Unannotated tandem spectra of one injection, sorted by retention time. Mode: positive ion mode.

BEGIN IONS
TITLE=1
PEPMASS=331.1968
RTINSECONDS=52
116.070 28
127.039 23
127.086 67
129.101 29
139.093 23
141.102 67
142.103 23
152.069 42
154.094 25
155.081 46
156.085 24
158.058 27
169.095 39
172.109 32
175.085 32
186.124 100
198.070 27
201.085 23
203.139 22
217.116 25
220.147 25
231.170 76
END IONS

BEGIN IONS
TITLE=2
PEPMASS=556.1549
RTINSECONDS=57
79.958 7
106.101 6
119.034 7
120.125 6
136.062 100
137.064 11
168.081 6
186.092 6
196.153 6
213.125 10
213.977 6
225.088 12
230.137 8
231.178 9
250.145 7
331.068 8
343.159 8
412.168 7
424.175 6
466.238 6
554.147 7
554.211 6
END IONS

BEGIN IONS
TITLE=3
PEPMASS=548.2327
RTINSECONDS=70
120.079 19
125.024 9
130.069 11
131.104 9
132.078 28
143.069 12
166.088 25
182.118 12
205.095 9
230.116 10
240.084 10
244.099 21
264.120 33
283.087 9
292.115 34
310.125 100
311.127 18
327.117 14
345.129 19
366.149 9
366.188 9
400.774 12
END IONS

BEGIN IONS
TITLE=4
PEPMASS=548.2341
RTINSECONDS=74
85.983 13
97.026 16
120.079 29
127.042 13
143.072 16
166.085 43
169.134 14
185.159 18
186.824 13
187.100 17
195.079 13
203.070 19
209.135 14
229.071 13
240.117 19
244.093 17
264.120 26
265.124 20
292.116 36
310.127 100
311.130 29
380.209 13
END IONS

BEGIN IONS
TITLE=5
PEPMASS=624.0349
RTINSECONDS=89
289.941 2
331.953 3
393.970 5
415.971 5
455.986 3
475.993 4
477.987 7
540.005 14
541.006 2
558.013 5
622.028 100
622.112 2
624.035 2
END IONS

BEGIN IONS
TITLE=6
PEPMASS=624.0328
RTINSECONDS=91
331.953 3
393.969 4
413.978 2
415.972 3
455.987 4
475.994 3
477.988 6
540.004 15
558.015 7
622.029 100
624.033 4
END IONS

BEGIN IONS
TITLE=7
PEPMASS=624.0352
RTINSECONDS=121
351.958 2
393.969 5
413.976 3
415.972 4
455.985 4
475.992 3
477.988 5
540.005 13
558.014 5
622.029 100
624.033 3
END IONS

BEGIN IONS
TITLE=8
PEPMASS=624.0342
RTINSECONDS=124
331.954 2
393.969 4
413.975 3
455.985 4
475.991 3
477.988 6
540.004 15
541.008 3
558.013 4
622.029 100
624.034 4
END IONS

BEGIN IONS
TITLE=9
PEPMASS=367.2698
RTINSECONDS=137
103.056 22
105.068 21
110.072 19
120.080 100
129.101 17
136.077 31
140.067 26
143.131 16
147.114 21
161.132 17
166.087 18
181.092 16
196.091 16
201.119 19
219.149 18
222.118 26
246.098 15
252.134 17
255.141 19
257.148 22
265.158 18
273.130 15
END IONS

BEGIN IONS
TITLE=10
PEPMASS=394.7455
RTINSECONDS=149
110.073 20
120.080 59
129.101 100
133.061 23
136.076 33
147.078 23
150.058 32
150.088 43
164.077 20
169.098 20
173.129 19
187.144 39
193.093 30
206.100 27
215.132 24
217.076 20
229.120 40
253.142 30
265.103 20
301.123 21
311.125 22
312.215 26
END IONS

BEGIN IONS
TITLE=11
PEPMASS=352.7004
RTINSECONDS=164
110.071 34
120.082 34
128.109 41
129.103 34
130.086 32
136.075 64
141.104 29
143.117 31
147.114 34
156.074 30
165.053 43
173.128 100
175.119 33
182.080 38
197.128 38
200.141 33
201.125 45
211.141 30
217.093 29
253.163 29
262.137 38
263.141 26
END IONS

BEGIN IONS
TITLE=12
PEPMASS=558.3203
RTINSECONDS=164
121.029 24
136.075 27
137.081 24
147.079 36
171.112 90
187.108 24
190.104 32
198.163 26
199.178 24
200.104 47
200.138 49
201.128 27
214.156 29
215.142 26
229.116 36
242.150 100
250.096 31
271.173 39
285.190 63
299.173 29
313.188 39
384.261 42
END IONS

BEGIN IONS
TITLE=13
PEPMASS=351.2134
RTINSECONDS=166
110.070 23
112.087 31
120.083 40
129.100 26
136.043 25
136.076 37
141.102 29
143.083 31
143.118 28
147.112 32
155.117 31
165.054 22
173.127 100
183.117 32
185.101 25
185.164 24
192.103 22
200.142 27
201.121 42
209.091 23
248.135 25
262.140 33
END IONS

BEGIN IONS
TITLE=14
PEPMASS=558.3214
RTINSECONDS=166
116.068 19
129.103 21
143.117 20
157.102 21
171.112 100
173.127 18
197.126 33
200.104 32
214.159 16
230.111 16
242.149 76
243.149 29
244.124 18
246.143 20
268.168 22
271.177 16
285.191 36
299.170 23
313.186 18
367.234 19
384.258 20
412.256 16
END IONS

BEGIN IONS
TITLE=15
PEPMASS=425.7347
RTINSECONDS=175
110.068 25
119.045 18
120.080 16
129.103 20
130.085 19
136.075 100
137.078 23
140.068 15
147.110 22
178.085 15
200.103 22
201.103 18
202.084 14
215.138 21
229.056 14
246.114 15
263.136 14
264.123 28
311.112 14
329.146 23
341.151 16
359.267 14
END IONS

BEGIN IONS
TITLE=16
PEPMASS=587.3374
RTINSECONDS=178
129.102 11
141.099 19
143.119 10
152.055 9
173.129 56
187.105 10
201.083 10
201.123 100
202.124 11
217.118 83
227.139 9
229.118 9
233.151 8
241.076 9
259.093 10
269.181 9
270.143 8
288.156 13
300.191 48
301.195 11
304.124 11
331.171 13
END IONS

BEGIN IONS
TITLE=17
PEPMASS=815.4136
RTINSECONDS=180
143.118 9
171.114 13
199.109 18
213.088 11
217.119 100
218.120 10
244.127 18
254.148 13
272.159 17
318.162 17
328.150 10
374.214 10
383.191 17
384.195 12
397.207 22
401.202 24
415.217 47
416.223 25
429.203 10
599.301 17
600.304 11
815.410 48
END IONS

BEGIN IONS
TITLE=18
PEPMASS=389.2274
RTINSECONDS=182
110.072 20
120.079 28
127.088 15
129.102 54
130.086 18
132.068 17
136.076 93
147.113 22
155.082 15
157.097 16
173.130 17
175.115 17
178.086 16
185.126 20
195.078 14
195.108 14
204.136 60
242.115 14
249.161 34
262.147 17
301.187 100
302.186 19
END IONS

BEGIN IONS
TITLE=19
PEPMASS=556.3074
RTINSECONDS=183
115.086 34
120.080 28
127.087 37
136.076 35
155.082 76
157.135 22
172.108 41
187.106 23
198.122 26
225.129 20
226.118 100
228.134 30
243.133 55
244.134 26
260.160 39
283.141 57
329.149 24
340.190 25
354.175 26
357.213 66
358.222 21
414.233 51
END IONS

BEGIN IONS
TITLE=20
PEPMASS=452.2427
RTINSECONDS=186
113.070 34
120.080 37
129.102 96
130.087 32
136.075 88
141.065 28
143.116 25
147.114 63
155.081 26
158.091 89
171.113 32
186.087 34
187.145 74
201.123 100
215.137 55
229.117 84
253.081 26
258.145 76
276.155 48
296.159 30
330.164 44
443.241 26
END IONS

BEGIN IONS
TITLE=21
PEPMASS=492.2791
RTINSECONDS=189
107.049 52
110.071 41
116.070 61
120.081 54
136.076 64
157.132 100
180.098 40
181.096 40
188.076 44
199.114 40
201.122 65
202.086 40
226.126 53
229.131 43
230.136 45
231.097 40
247.105 50
251.139 45
263.136 39
277.118 47
427.139 40
466.264 67
END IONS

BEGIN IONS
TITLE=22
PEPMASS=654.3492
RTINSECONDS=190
120.081 28
126.054 61
136.075 29
138.054 76
147.111 26
155.084 34
171.112 61
183.149 45
186.072 31
199.107 100
200.138 27
204.087 47
211.140 53
248.159 63
294.181 25
312.186 33
355.207 28
398.229 27
530.797 57
531.303 32
581.317 39
581.826 52
END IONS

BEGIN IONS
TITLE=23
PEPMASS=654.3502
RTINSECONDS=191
120.080 41
126.055 49
129.102 34
136.077 33
138.054 54
147.115 33
155.079 33
171.111 65
173.091 32
183.150 44
187.141 32
199.104 53
211.141 35
215.139 100
251.106 37
312.190 34
315.138 31
329.181 40
355.196 33
361.239 38
413.234 60
581.321 78
END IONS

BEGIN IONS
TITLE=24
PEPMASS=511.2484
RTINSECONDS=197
102.054 26
110.071 21
120.080 27
129.103 44
136.076 100
147.112 16
156.078 19
159.090 21
165.055 17
175.118 20
187.109 76
213.124 17
214.087 18
227.103 28
228.129 20
249.158 45
255.144 43
258.107 19
265.119 18
301.153 17
310.144 16
457.250 20
END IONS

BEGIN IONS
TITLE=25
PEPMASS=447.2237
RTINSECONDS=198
110.070 39
120.081 75
129.102 86
130.063 56
130.084 55
133.073 43
136.075 100
143.117 58
147.076 42
147.111 67
159.090 43
171.113 50
172.075 41
178.085 40
201.120 45
215.136 83
229.154 72
243.134 45
248.158 46
249.107 37
260.107 37
270.126 40
END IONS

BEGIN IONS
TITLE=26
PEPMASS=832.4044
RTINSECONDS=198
173.090 26
187.071 30
203.141 27
207.011 28
214.118 30
234.132 33
244.127 27
258.107 100
315.161 44
343.154 32
359.153 31
385.177 26
387.150 31
430.188 31
456.195 27
483.215 31
484.219 44
501.225 29
541.218 33
630.272 74
701.298 47
832.398 72
END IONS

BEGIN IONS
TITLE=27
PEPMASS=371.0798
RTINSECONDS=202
110.072 11
120.079 33
121.087 10
129.067 8
129.103 10
136.076 11
147.116 10
159.089 10
183.112 10
187.007 20
187.089 9
196.145 17
197.127 23
205.016 64
223.026 100
225.121 14
228.995 8
241.037 32
264.074 9
313.068 14
314.153 10
327.128 9
END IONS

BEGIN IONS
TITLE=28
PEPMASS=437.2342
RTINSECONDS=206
110.071 23
120.081 22
129.103 23
131.081 10
136.079 14
147.044 9
173.127 10
187.108 12
197.129 9
201.125 9
214.130 13
220.106 25
223.152 10
226.116 13
230.140 11
235.156 11
240.131 12
244.092 9
245.080 9
301.142 9
314.150 10
437.234 100
END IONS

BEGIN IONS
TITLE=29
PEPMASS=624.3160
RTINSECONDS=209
120.081 4
129.100 2
157.132 9
173.090 3
185.128 5
186.134 3
244.165 5
269.938 2
331.954 4
393.970 6
413.977 3
415.970 3
455.984 3
475.991 5
477.990 8
540.006 14
541.012 2
558.017 8
622.030 100
END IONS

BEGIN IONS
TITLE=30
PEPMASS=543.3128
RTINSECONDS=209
110.073 10
120.081 11
129.101 13
136.075 21
146.060 11
155.118 11
173.128 9
183.113 12
186.088 9
187.143 11
200.139 100
201.124 11
203.103 42
204.106 8
213.124 9
228.134 42
229.138 9
229.151 9
231.112 7
265.116 9
300.134 10
341.218 17
END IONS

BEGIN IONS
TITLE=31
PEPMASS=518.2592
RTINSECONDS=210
115.086 50
120.080 100
129.101 54
130.087 32
136.074 53
141.064 29
143.083 35
147.112 70
157.133 51
159.077 53
185.164 32
186.085 34
187.071 55
188.072 27
201.086 29
201.123 48
218.152 50
229.116 32
230.076 71
301.114 52
365.217 28
416.143 55
END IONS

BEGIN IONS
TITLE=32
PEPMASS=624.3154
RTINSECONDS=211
157.134 3
185.130 3
331.952 2
393.970 5
413.975 3
415.972 3
455.989 2
457.984 3
475.993 4
477.988 5
540.006 14
541.010 4
558.018 4
622.030 100
END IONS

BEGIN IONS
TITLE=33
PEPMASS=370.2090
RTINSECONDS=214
103.053 29
110.073 8
120.081 100
121.085 9
129.102 32
130.062 5
136.079 6
139.086 8
175.083 9
177.053 8
186.128 9
191.081 8
194.092 6
197.160 6
198.124 6
200.067 6
208.110 8
226.118 14
231.147 5
233.163 12
234.123 10
243.142 6
END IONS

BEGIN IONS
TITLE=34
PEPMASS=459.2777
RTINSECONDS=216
102.054 46
107.048 38
110.070 31
113.070 36
120.081 100
123.042 47
129.100 33
133.085 70
136.076 81
156.075 36
166.088 35
175.089 40
177.110 41
193.099 31
201.122 80
206.117 82
215.139 49
217.085 52
229.116 50
251.151 32
268.160 39
285.141 46
END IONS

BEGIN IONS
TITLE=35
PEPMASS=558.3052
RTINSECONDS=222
110.070 44
116.070 39
120.079 36
129.102 55
130.085 44
136.076 82
157.131 39
171.110 42
173.127 36
183.111 36
185.124 34
187.146 43
198.088 100
200.141 53
203.104 58
215.137 53
217.117 34
243.132 43
254.117 34
259.103 38
271.141 46
276.152 59
END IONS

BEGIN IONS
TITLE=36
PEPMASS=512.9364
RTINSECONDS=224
110.071 20
120.082 33
128.073 22
129.103 26
136.075 100
137.078 21
151.039 22
156.074 20
159.091 51
169.059 23
170.058 26
173.130 25
175.116 19
185.167 39
187.107 61
207.114 34
215.136 26
216.105 25
235.107 27
246.128 19
309.135 20
335.035 20
END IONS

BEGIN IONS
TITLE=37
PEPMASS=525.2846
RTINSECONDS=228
110.071 11
120.080 27
129.067 8
129.103 8
136.075 27
139.042 7
147.112 7
166.089 7
181.104 8
195.078 8
197.127 7
199.105 10
201.121 7
204.139 8
209.096 7
215.138 11
227.100 7
263.099 7
263.144 7
424.742 7
433.288 7
525.289 100
END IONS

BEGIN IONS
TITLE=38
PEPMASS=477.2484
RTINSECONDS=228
110.072 29
116.069 24
120.082 48
129.103 37
136.075 100
143.118 21
145.097 21
173.129 27
175.121 31
178.089 31
185.092 27
188.103 23
201.122 40
209.091 24
213.087 62
226.118 29
230.137 25
243.139 24
250.124 27
285.132 21
326.166 25
475.327 54
END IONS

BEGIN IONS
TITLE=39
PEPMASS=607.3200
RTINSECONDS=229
101.071 9
130.064 22
132.082 12
136.075 7
144.080 14
159.091 66
160.095 7
170.059 23
175.118 9
187.085 15
200.143 22
216.099 8
227.153 13
255.146 49
256.150 10
272.174 100
273.120 10
273.178 14
283.143 8
300.169 11
384.152 7
385.256 11
END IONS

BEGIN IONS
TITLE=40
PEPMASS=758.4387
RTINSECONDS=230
120.081 39
129.107 26
136.076 46
171.113 25
200.104 65
201.119 34
235.106 37
253.116 26
254.151 44
258.109 28
272.163 100
286.138 55
303.168 26
304.168 27
325.194 33
340.156 25
343.197 63
357.249 41
369.138 32
476.241 25
539.311 26
758.439 60
END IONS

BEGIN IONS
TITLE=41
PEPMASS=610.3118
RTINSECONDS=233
110.072 33
120.080 100
129.101 53
144.079 27
159.093 70
170.059 27
183.151 26
199.105 49
199.180 78
200.139 28
200.178 25
214.117 24
215.141 33
227.103 34
227.173 45
231.098 47
255.147 41
272.172 73
285.155 37
355.193 25
549.251 37
610.313 84
END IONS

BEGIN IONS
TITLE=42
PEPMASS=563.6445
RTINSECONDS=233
120.079 27
129.102 58
136.076 34
143.116 16
155.082 19
165.054 17
173.130 33
185.127 20
187.144 100
188.146 17
199.142 23
199.180 19
214.117 20
226.118 17
227.173 17
240.134 20
275.167 18
276.130 17
296.164 18
337.140 23
372.220 49
486.266 22
END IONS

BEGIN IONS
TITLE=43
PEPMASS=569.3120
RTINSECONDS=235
110.073 2
116.067 2
120.080 3
127.037 2
129.101 2
136.075 2
159.076 2
173.127 5
174.133 2
181.049 2
185.090 2
187.108 2
213.083 2
215.139 2
219.111 2
229.153 3
230.138 2
235.110 2
245.111 3
263.137 2
339.128 2
569.313 100
END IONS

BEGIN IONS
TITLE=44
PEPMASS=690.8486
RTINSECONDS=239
129.101 8
136.076 53
137.077 8
159.090 23
172.072 6
185.163 21
186.124 10
204.133 11
207.113 98
208.116 11
214.121 7
222.113 9
235.107 100
236.111 9
244.108 6
273.125 7
305.180 8
348.193 30
349.196 7
362.201 13
476.244 16
662.324 8
END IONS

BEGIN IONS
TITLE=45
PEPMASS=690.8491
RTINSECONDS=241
129.102 23
136.076 66
185.162 25
204.137 17
207.112 100
208.115 15
213.158 19
215.136 17
216.100 13
222.111 29
230.112 15
235.108 94
236.110 25
273.118 19
293.183 18
348.190 40
349.192 15
362.199 20
406.185 12
476.246 21
574.291 13
662.335 14
END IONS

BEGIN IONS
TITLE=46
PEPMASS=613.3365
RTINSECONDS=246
120.081 20
129.104 23
136.074 29
147.111 13
156.074 13
157.100 14
159.093 16
185.129 17
199.180 14
201.121 16
213.122 21
213.159 13
215.140 18
247.122 12
252.096 13
276.117 12
283.157 12
301.149 12
354.160 15
415.257 15
532.236 17
613.340 100
END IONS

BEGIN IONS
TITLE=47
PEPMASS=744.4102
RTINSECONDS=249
120.080 24
136.076 36
157.134 69
185.128 85
201.086 100
215.138 34
231.174 29
243.128 34
256.167 39
259.092 47
330.128 92
331.137 25
385.207 56
386.207 27
401.164 37
415.214 27
443.213 34
486.255 34
514.251 82
515.247 30
627.334 35
744.412 32
END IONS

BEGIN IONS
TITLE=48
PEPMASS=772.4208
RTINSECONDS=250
158.092 21
186.087 51
199.082 15
199.106 14
215.105 13
215.139 19
226.078 17
227.102 12
227.175 26
232.129 20
240.135 16
271.176 27
281.159 17
299.172 100
300.171 14
356.222 14
412.256 33
452.215 12
541.293 20
656.323 14
755.390 13
772.419 13
END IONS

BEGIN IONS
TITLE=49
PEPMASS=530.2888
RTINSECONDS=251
120.080 97
129.102 52
136.075 100
141.102 32
155.120 22
158.091 22
159.081 26
166.086 54
175.118 41
177.101 96
185.166 40
197.096 28
199.070 27
200.140 32
201.122 34
203.087 29
205.098 84
213.087 48
229.152 92
244.131 31
286.187 26
363.167 25
END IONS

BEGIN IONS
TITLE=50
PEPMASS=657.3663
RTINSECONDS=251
102.053 6
120.081 5
129.104 4
136.076 10
137.072 4
141.101 5
156.078 7
162.058 4
169.129 4
182.111 5
187.109 8
201.123 6
215.139 9
229.126 7
258.144 5
279.131 5
286.159 4
312.161 5
361.148 4
385.124 4
489.232 4
657.366 100
END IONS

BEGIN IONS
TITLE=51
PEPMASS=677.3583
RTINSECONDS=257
120.081 55
129.100 31
136.075 67
143.117 39
171.113 34
172.072 39
177.104 33
201.124 41
223.108 38
228.133 33
240.133 31
274.120 30
284.195 30
285.155 50
319.139 55
381.212 33
398.240 47
438.235 45
444.229 36
472.219 33
660.335 32
677.359 100
END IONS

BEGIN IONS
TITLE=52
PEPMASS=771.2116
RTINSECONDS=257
110.069 8
120.082 10
173.057 6
175.039 11
201.121 7
207.065 100
208.067 16
244.160 7
283.060 10
313.067 7
361.064 7
367.080 11
369.118 12
379.079 7
391.086 10
409.084 8
427.094 6
499.272 7
531.132 6
539.242 6
615.145 11
705.175 19
END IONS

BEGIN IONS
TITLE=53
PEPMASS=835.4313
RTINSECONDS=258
101.073 52
132.100 85
169.057 40
186.088 42
187.070 39
199.140 41
201.124 46
216.097 44
217.117 90
229.119 58
254.154 52
257.122 54
283.173 39
300.155 100
301.159 44
316.152 41
318.166 81
319.152 46
483.288 44
511.284 52
526.765 42
591.298 39
END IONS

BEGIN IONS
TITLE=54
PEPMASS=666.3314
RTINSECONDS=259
120.081 25
129.099 15
136.075 19
147.110 14
173.127 62
183.079 14
199.181 12
201.120 21
215.137 21
233.128 100
234.129 18
261.124 32
262.125 13
277.118 16
322.178 14
328.110 12
331.130 12
397.163 12
436.225 17
442.197 24
566.269 27
664.305 11
END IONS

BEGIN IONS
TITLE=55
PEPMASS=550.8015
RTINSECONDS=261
113.070 93
120.080 68
129.102 66
136.075 66
147.112 42
158.098 42
159.090 41
161.074 94
166.088 39
185.164 47
187.105 40
187.143 45
189.069 54
201.126 57
215.102 34
229.117 52
230.131 36
243.119 39
244.164 98
328.186 100
355.198 34
385.135 37
END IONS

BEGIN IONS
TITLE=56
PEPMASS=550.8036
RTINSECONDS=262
113.071 60
117.071 40
120.080 100
129.103 44
130.088 39
136.076 86
159.089 37
161.072 59
166.082 34
180.100 35
201.122 71
229.118 46
230.080 35
230.143 44
244.164 69
287.052 45
300.138 34
328.189 38
341.137 38
394.189 35
421.164 37
548.218 38
END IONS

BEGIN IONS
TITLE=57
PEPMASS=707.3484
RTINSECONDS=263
102.053 39
120.081 31
129.102 57
130.085 42
130.107 33
136.075 45
171.074 35
186.085 46
189.087 100
215.138 39
217.082 67
218.087 30
218.151 47
223.115 31
227.100 40
243.105 55
268.126 39
274.102 47
286.136 41
313.069 32
345.142 32
442.161 53
END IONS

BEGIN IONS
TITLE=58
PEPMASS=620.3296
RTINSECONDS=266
129.103 9
136.075 17
171.112 17
180.101 8
263.137 11
289.941 12
291.936 9
331.954 10
343.165 11
351.963 9
359.122 9
393.968 21
413.975 10
415.970 14
455.988 19
475.995 30
477.989 43
478.996 9
540.006 100
540.085 10
541.004 15
558.016 29
END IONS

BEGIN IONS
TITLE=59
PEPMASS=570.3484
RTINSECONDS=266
101.071 9
120.080 11
129.101 14
136.075 13
159.087 8
183.112 8
185.093 14
197.126 9
199.143 12
199.179 16
202.129 8
213.086 9
215.139 10
229.117 21
229.154 100
230.155 16
235.112 8
239.138 7
278.121 10
339.164 15
342.208 14
344.181 9
END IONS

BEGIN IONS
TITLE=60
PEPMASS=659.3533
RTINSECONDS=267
120.080 48
129.101 31
136.076 36
157.061 54
159.093 37
171.109 26
175.072 39
177.058 35
180.100 25
183.151 33
187.073 28
215.138 25
217.135 27
228.097 51
229.122 34
229.153 100
233.165 33
245.128 33
272.160 29
299.146 32
300.151 32
333.145 26
END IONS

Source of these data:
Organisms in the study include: Homo sapiens, Rattus norvegicus
Acquired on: maXis
Preparation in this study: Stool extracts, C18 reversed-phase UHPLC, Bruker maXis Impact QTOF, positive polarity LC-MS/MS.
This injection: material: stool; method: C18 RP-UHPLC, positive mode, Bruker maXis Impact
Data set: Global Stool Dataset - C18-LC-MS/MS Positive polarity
